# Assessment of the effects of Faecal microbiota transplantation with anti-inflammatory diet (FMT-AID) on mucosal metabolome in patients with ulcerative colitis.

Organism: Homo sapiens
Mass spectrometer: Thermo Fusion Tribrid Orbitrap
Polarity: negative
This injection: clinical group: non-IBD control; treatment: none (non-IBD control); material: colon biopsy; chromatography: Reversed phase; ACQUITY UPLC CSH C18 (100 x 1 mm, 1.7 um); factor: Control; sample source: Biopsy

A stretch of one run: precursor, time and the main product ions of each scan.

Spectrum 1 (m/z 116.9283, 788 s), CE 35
99.9253 100
116.9279 96

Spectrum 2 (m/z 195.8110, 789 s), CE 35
160.8415 100
195.8103 33

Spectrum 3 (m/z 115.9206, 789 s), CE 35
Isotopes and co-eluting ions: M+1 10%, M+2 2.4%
99.9253 100
115.9202 91
107.8631 3
98.8853 3

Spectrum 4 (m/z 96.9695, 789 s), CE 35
78.9586 100
79.9569 52

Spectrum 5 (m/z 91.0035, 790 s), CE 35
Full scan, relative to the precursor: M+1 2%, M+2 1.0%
62.9146 100
51.4417 91
88.4182 87
74.1920 86
55.8207 80
68.5248 77
77.7174 75

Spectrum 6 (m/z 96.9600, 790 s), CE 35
96.9596 100
78.9586 66
79.9569 34

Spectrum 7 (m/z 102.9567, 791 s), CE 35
83.2110 100
73.2685 98
98.8309 95
80.2269 88
99.1464 88
57.4339 85
83.7427 82
70.9260 79
51.3695 78
51.9360 78

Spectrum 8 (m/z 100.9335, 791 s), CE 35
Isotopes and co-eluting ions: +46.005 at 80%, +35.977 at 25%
63.8373 100
50.2672 97
55.3734 93
79.1829 87
92.9658 81
50.5971 78

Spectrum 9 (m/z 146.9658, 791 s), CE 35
61.9879 100
102.9314 19
89.0238 17
79.0827 10

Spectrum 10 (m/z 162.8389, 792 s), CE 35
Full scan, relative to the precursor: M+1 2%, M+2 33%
162.8385 100
94.9246 5
111.0830 3
127.9654 3

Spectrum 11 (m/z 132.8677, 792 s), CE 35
132.8673 100
115.9202 30
100.9332 20
96.9690 11
78.9585 5
99.9253 4
102.9317 4
101.0149 4

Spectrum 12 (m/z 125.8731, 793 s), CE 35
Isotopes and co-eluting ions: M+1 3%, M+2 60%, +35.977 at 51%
118.8700 100
111.0096 99
85.0293 93
84.1115 90
124.1010 88
67.0612 88

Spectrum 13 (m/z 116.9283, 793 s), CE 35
99.9253 100
116.9280 94
73.0291 4

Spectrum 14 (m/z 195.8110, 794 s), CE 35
160.8414 100
195.8103 34

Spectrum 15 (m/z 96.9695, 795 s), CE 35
78.9586 100
79.9569 56

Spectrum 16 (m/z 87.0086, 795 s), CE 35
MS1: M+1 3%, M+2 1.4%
87.0084 100
51.0856 82

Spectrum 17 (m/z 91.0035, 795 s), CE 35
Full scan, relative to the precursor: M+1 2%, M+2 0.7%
81.1191 100
52.2090 86
67.0382 85

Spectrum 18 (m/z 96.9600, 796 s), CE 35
96.9596 100
78.9586 65
79.9569 38

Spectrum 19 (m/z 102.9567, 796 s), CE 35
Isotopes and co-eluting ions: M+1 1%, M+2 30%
95.7190 100
85.9042 87
97.6387 83
63.7204 78

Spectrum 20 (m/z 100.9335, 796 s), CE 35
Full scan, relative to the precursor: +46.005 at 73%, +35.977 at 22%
56.1622 100
57.8064 98
60.2728 93
50.5648 91
59.5491 88

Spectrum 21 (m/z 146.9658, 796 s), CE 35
61.9879 100
102.9312 17
88.0201 10
59.9943 9
62.0798 9

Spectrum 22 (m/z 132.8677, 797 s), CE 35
132.8672 100
115.9200 35
100.9330 17
96.9690 12
78.9585 7
115.0030 5
99.9253 4
70.9355 4
67.9694 3

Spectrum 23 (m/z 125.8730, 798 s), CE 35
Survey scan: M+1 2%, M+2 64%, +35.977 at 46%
117.2568 100
74.0398 99
88.8111 97
54.7412 97
69.7230 91
119.8164 91
85.7758 89
94.2198 86
50.5713 84

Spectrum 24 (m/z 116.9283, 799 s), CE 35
99.9253 100
116.9280 92
73.0290 3

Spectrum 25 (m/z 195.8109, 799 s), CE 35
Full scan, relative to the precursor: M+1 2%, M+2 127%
160.8415 100
195.8103 32

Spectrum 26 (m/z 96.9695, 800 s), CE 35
78.9586 100
79.9569 49

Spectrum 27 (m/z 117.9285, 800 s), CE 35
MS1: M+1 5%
117.9282 100
100.9255 88
92.8593 8
52.4621 8
60.4986 7
88.2575 7
52.5365 7

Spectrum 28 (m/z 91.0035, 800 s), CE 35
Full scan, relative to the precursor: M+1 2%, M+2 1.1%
68.9255 100

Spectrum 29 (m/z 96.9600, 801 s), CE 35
96.9596 100
78.9586 71
79.9569 37

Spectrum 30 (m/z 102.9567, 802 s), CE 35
69.2747 100
66.7443 98
57.1426 96
80.7718 94
69.2822 92
63.4181 92
66.2708 85
87.3130 83
66.4374 83
89.6267 82

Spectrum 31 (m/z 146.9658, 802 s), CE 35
61.9879 100
68.9062 11
102.9317 10
116.9417 10
79.0994 9
82.0309 9
89.0744 9
139.8424 9
114.1143 9
124.0892 8

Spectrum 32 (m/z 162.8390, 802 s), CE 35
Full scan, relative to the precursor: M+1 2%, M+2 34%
162.8385 100
94.9246 4
121.9814 3

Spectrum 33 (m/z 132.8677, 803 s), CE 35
132.8673 100
115.9202 23
100.9330 16
96.9692 6
78.9585 5
93.1207 4
103.0466 4
73.9665 4

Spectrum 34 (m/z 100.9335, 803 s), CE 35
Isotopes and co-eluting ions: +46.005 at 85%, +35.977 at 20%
58.9517 100
50.2327 96
70.8202 94
56.5366 92

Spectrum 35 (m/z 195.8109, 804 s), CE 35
160.8414 100
195.8102 35

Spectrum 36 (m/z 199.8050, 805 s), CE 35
162.8385 100
164.8355 92
199.8043 70
109.9034 14
137.8983 12
93.9088 10
99.9003 8
197.9061 7
54.0140 7
136.1460 6

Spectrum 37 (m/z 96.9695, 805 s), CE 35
78.9586 100
79.9569 57

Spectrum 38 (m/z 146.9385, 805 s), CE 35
61.9880 100
102.9312 16
114.6599 10
114.4264 9
105.9286 9
109.7548 9

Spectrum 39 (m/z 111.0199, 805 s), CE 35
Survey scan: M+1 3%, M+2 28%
111.0193 100
90.1196 28
106.0334 27
87.8410 26
55.1743 24
50.7355 24
81.3317 24

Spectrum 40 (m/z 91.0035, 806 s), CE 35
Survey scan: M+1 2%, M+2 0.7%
54.0219 100
64.2445 94
66.6422 83
78.6867 79
78.6501 77
82.9242 75
55.7642 74
65.1901 71
59.6615 68
51.7279 66

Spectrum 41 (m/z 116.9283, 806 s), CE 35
99.9253 100
116.9280 58
73.0291 6

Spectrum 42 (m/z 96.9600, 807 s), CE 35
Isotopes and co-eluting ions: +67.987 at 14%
96.9596 100
78.9586 63
79.9569 35
53.2009 2

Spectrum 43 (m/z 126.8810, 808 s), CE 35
53.3228 100
77.0690 96
90.1312 87
56.5738 77
74.0089 76

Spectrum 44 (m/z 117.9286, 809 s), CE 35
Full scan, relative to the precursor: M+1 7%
100.9254 100
117.9282 53
101.9236 5
99.9252 4
85.1198 3

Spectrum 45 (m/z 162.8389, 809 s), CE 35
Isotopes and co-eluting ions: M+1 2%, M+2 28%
162.8385 100
145.8897 13
99.9594 8
149.9907 8
161.0004 7
160.1533 6

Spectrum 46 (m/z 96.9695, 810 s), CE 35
78.9586 100
79.9569 73

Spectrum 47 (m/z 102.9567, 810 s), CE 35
92.0149 100
74.9615 99
75.0083 98

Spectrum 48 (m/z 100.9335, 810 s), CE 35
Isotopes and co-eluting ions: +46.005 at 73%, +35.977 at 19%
54.0393 100
56.6993 96
72.3460 96

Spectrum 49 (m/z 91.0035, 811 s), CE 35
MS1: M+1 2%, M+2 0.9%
80.8336 100
68.7487 98
77.5892 87
65.9999 80

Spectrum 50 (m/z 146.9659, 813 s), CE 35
61.9879 100
102.9314 26
102.9482 7
100.9254 7
102.9369 7
146.9654 6
89.0238 6

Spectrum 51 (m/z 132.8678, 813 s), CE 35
132.8673 100
115.9202 61
100.9330 44
78.9585 15
99.9251 13
96.9690 12
71.8914 5

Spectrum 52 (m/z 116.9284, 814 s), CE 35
116.9280 100
99.9253 74

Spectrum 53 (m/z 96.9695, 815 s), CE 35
78.9586 100
79.9569 84

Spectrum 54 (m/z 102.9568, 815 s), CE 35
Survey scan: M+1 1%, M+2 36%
83.9665 100
66.3712 99
95.9050 80
87.1342 77
80.7481 76
54.1135 73
63.7311 71
56.0811 71

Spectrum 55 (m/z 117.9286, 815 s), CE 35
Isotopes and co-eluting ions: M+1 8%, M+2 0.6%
100.9254 100
117.9281 74
101.9235 7
99.9253 5
86.8710 4
72.0315 4
97.0079 4
87.0508 4

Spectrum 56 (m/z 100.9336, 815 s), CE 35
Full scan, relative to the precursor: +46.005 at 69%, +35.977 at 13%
67.0069 100
52.9707 83

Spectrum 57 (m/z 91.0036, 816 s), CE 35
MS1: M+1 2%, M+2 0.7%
88.6555 100
60.1879 90
59.4739 85
66.0164 80
81.5741 75

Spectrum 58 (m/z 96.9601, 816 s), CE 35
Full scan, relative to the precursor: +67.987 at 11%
96.9596 100
78.9586 58
79.9569 37

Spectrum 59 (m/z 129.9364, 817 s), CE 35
61.9879 100
88.0399 28
87.8044 14
54.4200 12
52.8189 12
50.5886 11
80.3451 11
51.6589 11
64.1116 11
68.2137 10

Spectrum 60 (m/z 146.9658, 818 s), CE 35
61.9879 100
102.9316 19
146.9650 7
89.0240 7
102.9482 5
100.9329 5
50.9817 4
62.9573 4
101.0458 4
55.9054 4

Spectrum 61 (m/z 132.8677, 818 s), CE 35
132.8673 100
115.9202 72
100.9330 31
96.9691 11
78.9584 9
99.9250 8
102.9318 5
121.9906 4

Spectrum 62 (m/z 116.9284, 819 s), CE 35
116.9280 100
99.9253 87

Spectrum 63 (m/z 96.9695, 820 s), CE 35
78.9586 100
79.9569 65

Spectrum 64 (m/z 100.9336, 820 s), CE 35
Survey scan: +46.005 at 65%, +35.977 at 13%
91.0513 100
56.9371 98

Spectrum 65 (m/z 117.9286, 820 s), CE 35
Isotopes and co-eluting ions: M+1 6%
117.9281 100
100.9255 78
99.9253 4
53.9678 3

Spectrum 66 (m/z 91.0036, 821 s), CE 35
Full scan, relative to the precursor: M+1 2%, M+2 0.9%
89.4690 100
68.8436 83
63.4178 81
66.0265 79

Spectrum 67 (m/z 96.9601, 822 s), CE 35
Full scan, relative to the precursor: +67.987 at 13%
96.9596 100
78.9586 55
79.9569 32

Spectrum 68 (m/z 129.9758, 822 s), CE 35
61.9880 100
88.0398 23
73.9894 8
62.9094 7
79.0168 7

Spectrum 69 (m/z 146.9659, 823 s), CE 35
61.9879 100
102.9318 19
89.0239 8
146.9653 6
100.9329 6
102.9481 6
102.9371 5

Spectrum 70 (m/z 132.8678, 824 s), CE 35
132.8673 100
115.9202 78
100.9331 41
99.9252 12
96.9690 12
78.9585 10
102.9312 7

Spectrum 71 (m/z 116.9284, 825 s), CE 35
116.9280 100
99.9253 86

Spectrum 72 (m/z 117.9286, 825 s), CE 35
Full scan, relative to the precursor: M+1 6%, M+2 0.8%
117.9281 100
100.9255 92
99.9252 8
101.9237 6

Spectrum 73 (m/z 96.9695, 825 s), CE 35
78.9586 100
79.9569 57

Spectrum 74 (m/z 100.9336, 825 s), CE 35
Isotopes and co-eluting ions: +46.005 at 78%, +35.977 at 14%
59.9783 100
81.7241 85
50.8072 81
60.6777 78
94.7091 76

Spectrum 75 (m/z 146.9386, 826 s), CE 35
61.9879 100
102.9316 18
102.9482 8
89.0238 7
100.9253 5
102.9373 5
100.9329 4
130.9325 4
52.9100 4

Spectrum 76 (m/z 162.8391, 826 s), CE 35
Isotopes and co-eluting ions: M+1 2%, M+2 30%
162.8385 100
135.0577 10
51.0000 9
119.0497 8

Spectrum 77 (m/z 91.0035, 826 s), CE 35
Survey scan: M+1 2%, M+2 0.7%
51.6935 100
76.8696 96
83.9218 88
62.2129 87

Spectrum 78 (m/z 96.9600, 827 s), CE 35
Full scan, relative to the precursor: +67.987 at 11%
96.9596 100
78.9586 57
79.9569 36

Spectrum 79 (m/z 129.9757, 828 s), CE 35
61.9880 100
88.0398 28
97.9306 12
62.0892 8

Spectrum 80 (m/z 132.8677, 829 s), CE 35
132.8672 100
115.9202 76
100.9331 41
99.9252 12
96.9690 11
78.9584 9
115.0031 6
80.9890 4
107.8616 4
63.9311 4

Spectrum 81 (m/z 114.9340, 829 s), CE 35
114.9336 100
97.9309 93
105.0185 9
103.0113 7

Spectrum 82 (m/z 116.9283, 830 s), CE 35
116.9280 100
99.9253 95

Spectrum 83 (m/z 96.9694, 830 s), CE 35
78.9586 100
79.9569 68

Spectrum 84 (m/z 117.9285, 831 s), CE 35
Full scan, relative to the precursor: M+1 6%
100.9255 100
117.9281 95
99.9252 10
108.1193 4
101.9234 4
85.9914 3

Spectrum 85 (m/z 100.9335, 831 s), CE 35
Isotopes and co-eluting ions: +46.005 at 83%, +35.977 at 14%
67.8985 100
56.0010 87

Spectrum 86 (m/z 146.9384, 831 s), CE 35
61.9879 100
102.9315 19
102.9481 7
89.0237 6
100.9255 5
91.0781 4

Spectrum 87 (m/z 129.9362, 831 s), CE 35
61.9879 100
88.0400 18
86.0184 8

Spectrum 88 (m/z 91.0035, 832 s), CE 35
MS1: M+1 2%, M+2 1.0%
78.6422 100
62.2941 100
79.1353 98
66.8418 96
79.3018 96

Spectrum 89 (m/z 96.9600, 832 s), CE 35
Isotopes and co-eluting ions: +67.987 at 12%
96.9596 100
78.9586 54
79.9569 36

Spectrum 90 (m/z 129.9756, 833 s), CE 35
61.9880 100
88.0399 21
75.1001 7
99.9415 7

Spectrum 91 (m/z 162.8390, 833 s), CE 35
162.8386 100
148.8159 14
94.9245 10
62.9576 8

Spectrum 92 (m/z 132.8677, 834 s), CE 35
132.8673 100
115.9202 63
100.9331 34
99.9251 11
96.9691 11
100.9253 5
78.9584 4
61.9202 3

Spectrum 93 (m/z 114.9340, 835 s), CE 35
97.9309 100
114.9335 92
99.9504 8
50.9763 6

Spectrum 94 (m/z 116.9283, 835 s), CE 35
116.9280 100
99.9253 93

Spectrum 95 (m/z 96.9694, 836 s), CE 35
78.9586 100
79.9569 69

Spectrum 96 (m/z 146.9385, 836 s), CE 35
61.9879 100
102.9314 11
89.0239 4
102.9372 4
102.9480 4
100.9253 4
75.9364 4
117.8513 3
51.0231 3

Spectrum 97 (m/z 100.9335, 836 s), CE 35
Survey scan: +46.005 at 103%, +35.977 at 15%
77.5885 100
73.4454 96
94.4199 93
50.1346 92
86.3509 92
85.5620 91
50.1308 82

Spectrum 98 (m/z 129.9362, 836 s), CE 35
61.9879 100
88.0399 20
83.9519 8
89.0785 7

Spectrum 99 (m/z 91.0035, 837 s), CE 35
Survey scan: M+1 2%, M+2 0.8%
52.2073 100
55.6268 96
87.7867 93
51.6628 90
82.6036 88

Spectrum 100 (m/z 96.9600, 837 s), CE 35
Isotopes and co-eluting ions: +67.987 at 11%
96.9596 100
78.9586 54
79.9569 36

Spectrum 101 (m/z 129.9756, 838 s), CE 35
61.9879 100
88.0398 22
97.9302 9
88.8824 8

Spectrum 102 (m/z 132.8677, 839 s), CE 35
132.8672 100
115.9201 67
100.9330 34
99.9251 11
96.9691 11
78.9586 6
100.9253 5
113.0898 4
75.0084 4
